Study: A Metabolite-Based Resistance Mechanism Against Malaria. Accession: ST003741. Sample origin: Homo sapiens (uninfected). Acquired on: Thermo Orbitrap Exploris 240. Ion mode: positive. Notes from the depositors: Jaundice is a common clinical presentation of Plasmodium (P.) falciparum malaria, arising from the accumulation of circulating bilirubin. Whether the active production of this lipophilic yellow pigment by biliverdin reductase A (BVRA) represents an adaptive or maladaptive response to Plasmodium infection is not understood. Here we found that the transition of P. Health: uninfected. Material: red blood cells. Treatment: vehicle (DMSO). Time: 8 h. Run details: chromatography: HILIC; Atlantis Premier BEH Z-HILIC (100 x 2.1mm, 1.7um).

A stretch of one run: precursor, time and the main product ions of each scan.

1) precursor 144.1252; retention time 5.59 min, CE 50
+++ 25-100%	58.0651 84.0807
++ 5-25%	72.0807 102.0548 144.1254

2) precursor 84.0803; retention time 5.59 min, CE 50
+++ 25-100%	42.0338 43.0371 55.9733 84.0808
++ 5-25%	49.9306

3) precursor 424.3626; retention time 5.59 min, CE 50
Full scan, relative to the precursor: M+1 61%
+++ 25-100%	89.0597 94.5557 111.4329 293.9214 332.4839 379.1671

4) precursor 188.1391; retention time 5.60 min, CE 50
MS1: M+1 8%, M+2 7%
+++ 25-100%	42.7603 48.9739 95.4326 155.5876

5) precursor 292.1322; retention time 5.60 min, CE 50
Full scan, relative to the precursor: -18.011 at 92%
+++ 25-100%	53.9671 60.0808 93.9210 154.8324

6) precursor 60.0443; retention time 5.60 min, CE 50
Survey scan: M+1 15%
+++ 25-100%	43.0178 60.0443
+ 0-5%	42.0338

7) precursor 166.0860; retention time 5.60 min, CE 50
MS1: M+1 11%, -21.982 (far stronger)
+++ 25-100%	120.0806 166.0840
++ 5-25%	89.8839 159.1242 159.1419

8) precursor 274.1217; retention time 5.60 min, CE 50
+++ 25-100%	60.0809 139.0332 157.8070 272.0853

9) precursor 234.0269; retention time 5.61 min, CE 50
+++ 25-100%	66.5187 72.1496 85.7331 108.6016 112.9118 119.4802 188.0219 203.2094

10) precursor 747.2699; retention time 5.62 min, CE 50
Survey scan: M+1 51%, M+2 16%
+++ 25-100%	497.1440 498.1503 557.1627 616.1766
++ 5-25%	81.0385 185.9162 344.1091 348.1457 433.0775 483.1260

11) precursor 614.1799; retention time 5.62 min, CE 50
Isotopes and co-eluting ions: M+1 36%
+++ 25-100%	495.1476 496.1555 555.1636 614.1835
++ 5-25%	543.3503

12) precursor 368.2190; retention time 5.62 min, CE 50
+++ 25-100%	89.5609 91.3863 92.9378 132.1943 133.7979 254.9066
